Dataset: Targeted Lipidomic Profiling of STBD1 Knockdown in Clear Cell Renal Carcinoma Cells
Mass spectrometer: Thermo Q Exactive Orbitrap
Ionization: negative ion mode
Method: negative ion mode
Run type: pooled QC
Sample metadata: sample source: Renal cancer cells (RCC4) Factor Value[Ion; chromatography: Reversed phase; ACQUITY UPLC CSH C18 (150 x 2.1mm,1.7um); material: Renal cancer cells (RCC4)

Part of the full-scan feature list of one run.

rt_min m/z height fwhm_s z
8.72 886.5318 5.7e4 13 -
8.72 1100.5252 5.6e4 8 -
8.72 843.5389 4.9e4 10 -
8.72 954.5217 4.2e4 6 -
8.72 911.5259 2.5e4 7 -
8.75 801.5661 1.9e5 26 -
8.75 822.4814 7.3e4 7 1
8.75 918.4719 5.4e4 10 1
8.75 661.5297 4.9e4 7 -
8.75 248.9865 4.2e4 8 -
8.77 769.5591 4.1e4 10 -
8.80 313.2387 5.9e4 29 -
8.80 397.3690 5.4e4 6 -
8.83 735.5144 7.9e4 5 -
8.85 576.1534 1.9e5 6 -
8.85 1179.9902 1.7e5 8 -
8.85 855.5613 1.5e5 14 -
8.85 795.5942 9.6e4 11 -
8.88 528.5274 1.8e5 6 -
8.88 1001.5666 1.8e5 23 -
8.88 789.5736 1.7e5 14 -
8.88 864.5857 1.7e5 13 -
8.88 927.5629 1.4e5 11 -
8.88 882.4889 1.3e5 11 1
8.88 565.5334 1.1e5 8 -
8.91 858.5491 2.0e5 14 -
8.91 617.5494 1.8e5 6 -
8.91 609.4587 1.7e5 9 -
8.91 591.5232 1.4e5 6 -
8.91 626.5486 1.3e5 8 -
8.91 1462.8806 1.2e5 8 -
8.91 863.6004 1.2e5 16 -
8.91 249.9703 8.0e4 14 -
8.91 995.5492 7.3e4 16 -
8.91 201.0761 6.0e4 13 -
8.94 294.1791 1.7e5 14 -
8.94 236.1051 1.6e5 84 -
8.94 664.4274 1.4e5 9 -
8.96 558.4664 1.5e5 5 -
8.96 860.5565 1.1e5 6 -
8.96 911.5826 6.3e4 16 -
8.99 760.5502 1.5e5 19 -
8.99 800.5455 9.7e4 9 -
8.99 1002.5707 8.4e4 18 -
8.99 840.5755 7.3e4 6 -
8.99 908.5028 6.4e4 6 -
8.99 843.5348 6.1e4 5 -
8.99 944.4863 5.0e4 10 -
8.99 924.5514 4.5e4 10 -
9.01 588.4770 1.5e5 6 -
9.01 922.5799 1.3e5 11 -
9.01 1259.8002 1.2e5 6 1
9.01 552.4997 1.1e5 5 -
9.01 1069.5537 6.0e4 11 -
9.01 339.2331 4.9e4 26 -
9.01 243.1600 4.8e4 26 -
9.01 802.5016 4.1e4 8 -
9.01 249.1491 3.3e4 8 -
9.04 806.5463 6.4e4 10 1
9.04 707.5231 6.0e4 7 -
9.04 874.5336 3.1e4 11 -
9.04 306.9382 2.1e4 8 -
9.04 211.0972 1.9e4 12 -
9.07 582.5107 7.5e4 10 -
9.07 905.5370 7.4e4 6 1
9.07 952.5496 7.4e4 11 1
9.07 822.4829 6.6e4 7 -
9.07 761.5549 5.1e4 11 -
9.07 824.4816 3.7e4 7 -
9.07 285.2071 3.6e4 10 -
9.07 381.2799 3.3e4 10 -
9.07 1518.1334 3.3e4 7 -
9.07 243.1238 2.8e4 20 -
9.09 817.5225 1.4e5 8 -
9.09 826.5648 1.2e5 6 1
9.09 646.4817 1.1e5 6 1
9.09 884.5046 1.0e5 11 -
9.09 248.9600 7.6e4 28 -
9.09 491.3597 6.3e4 21 1
9.09 969.4885 5.8e4 7 -
9.09 1036.4707 4.5e4 6 -
9.09 844.5308 3.7e4 12 -
9.09 815.5960 3.7e4 10 -
9.09 572.4813 2.8e4 6 -
9.12 786.5662 1.9e5 10 -
9.12 880.5685 1.3e5 8 1
9.12 594.5110 7.5e4 6 -
9.12 239.9028 5.3e4 11 -
9.12 948.5505 5.2e4 11 1
9.12 842.5280 4.9e4 13 -
9.12 242.9434 4.2e4 13 -
9.12 384.9355 3.1e4 6 -
9.12 221.8422 2.5e4 6 -
9.12 207.1387 2.4e4 8 -
9.15 708.5466 2.0e5 8 -
9.15 845.5273 1.8e5 7 -
9.15 830.5511 1.3e5 15 1
9.15 906.5837 9.8e4 10 1
9.15 913.5147 7.2e4 7 -
9.15 898.5406 6.3e4 10 -
9.15 747.5663 4.9e4 29 -
9.15 210.9492 2.9e4 24 -
9.15 239.1287 2.4e4 20 -
9.15 215.0921 2.2e4 18 -
9.15 202.9392 2.0e4 16 -
9.15 201.9404 1.9e4 13 -
9.15 230.9556 1.9e4 16 -
9.15 221.0818 1.8e4 13 -
9.18 763.5990 6.9e4 10 1
9.18 993.5240 5.9e4 6 -
9.18 265.1479 4.9e4 21 -
9.18 247.1186 3.7e4 33 -
9.18 1020.5365 3.1e4 15 -
9.20 1067.5270 1.2e5 8 1
9.20 921.5242 9.4e4 8 -
9.20 740.4868 7.9e4 8 1
9.20 852.4713 7.7e4 10 -
9.20 702.5430 7.4e4 8 -
9.20 994.4623 6.6e4 10 -
9.20 862.5600 5.7e4 10 -
9.20 989.5116 4.8e4 6 -
9.20 861.5475 3.8e4 10 -
9.20 947.5328 2.5e4 13 -
9.20 327.2179 2.2e4 16 -
9.20 255.1600 2.1e4 21 -
9.20 309.1709 1.7e4 15 -
9.23 926.4752 1.9e5 10 1
9.23 1446.0328 1.6e5 7 1
9.23 780.4728 1.4e5 10 1
9.23 920.4592 6.7e4 8 -
9.23 1062.4519 4.9e4 7 -
9.23 326.2209 3.6e4 26 -
9.23 315.2543 3.4e4 21 -
9.23 213.1128 3.3e4 20 -
9.23 809.4809 2.8e4 10 -
9.26 807.4909 1.5e5 10 -
9.26 1472.0469 1.2e5 6 1
9.26 946.5794 1.1e5 8 1
9.26 1495.0350 1.1e5 6 -
9.26 835.5312 8.4e4 10 -
9.26 848.4575 7.5e4 11 1
9.26 969.5680 4.4e4 10 -
9.26 283.1704 3.5e4 26 -
9.26 421.2271 3.0e4 18 -
9.26 269.1550 2.7e4 16 -
9.26 471.3330 2.2e4 23 -
9.29 952.4912 1.5e5 8 1
9.29 806.4858 1.1e5 8 -
9.29 904.6095 9.4e4 10 1
9.29 878.4879 7.8e4 6 -
9.29 474.2862 6.8e4 13 -
9.29 874.4726 6.1e4 11 1
9.29 1020.4800 5.5e4 8 -
9.29 946.4757 4.3e4 13 -
9.29 219.8451 3.2e4 19 -
9.31 796.5122 1.3e5 11 1
9.31 256.9550 8.4e4 10 -
9.31 911.5755 5.7e4 13 -
9.31 229.8740 5.2e4 18 -
9.31 1016.5811 4.8e4 6 -
9.31 338.1976 4.6e4 26 -
9.31 238.8914 4.3e4 28 -
9.31 341.2334 3.7e4 20 -
9.31 211.1336 3.2e4 26 -
9.31 868.4863 2.3e4 6 -
9.34 957.5692 1.9e5 6 1
9.34 948.5941 1.4e5 8 -
9.34 842.5330 1.4e5 6 1
9.34 856.5653 1.1e5 8 -
9.34 361.1634 5.8e4 24 -
9.34 1482.0897 5.1e4 6 -
9.34 910.5223 5.0e4 6 -
9.34 227.1286 4.3e4 33 -
9.34 715.5763 4.2e4 8 -
9.34 1025.5561 4.0e4 16 -
9.34 850.5973 4.0e4 6 -
9.34 335.8910 2.8e4 6 -
9.36 762.5306 1.9e5 13 1
9.36 768.5323 1.6e5 8 -
9.36 718.5400 1.6e5 13 1
9.36 770.5292 6.5e4 8 -
9.36 367.2644 4.5e4 16 -
9.39 674.5126 1.8e5 10 1
9.39 1008.5378 1.4e5 6 -
9.39 862.5344 1.1e5 24 -
9.39 793.5198 8.0e4 6 -
9.39 1512.1265 7.1e4 11 -
9.39 221.0243 4.4e4 31 -
9.42 1538.1373 1.9e5 8 1
9.42 856.5357 1.0e5 16 1
9.42 766.5025 7.4e4 10 -
9.42 918.5554 7.4e4 16 -
9.42 1484.1056 6.6e4 15 -
9.42 297.2437 4.2e4 29 -
9.45 934.5336 1.2e5 16 -
9.45 201.2727 1.2e5 8 -
9.45 1570.1041 9.2e4 6 -
9.45 411.3848 6.3e4 18 -
9.45 864.5331 6.1e4 21 -
9.45 1458.0934 5.8e4 7 -
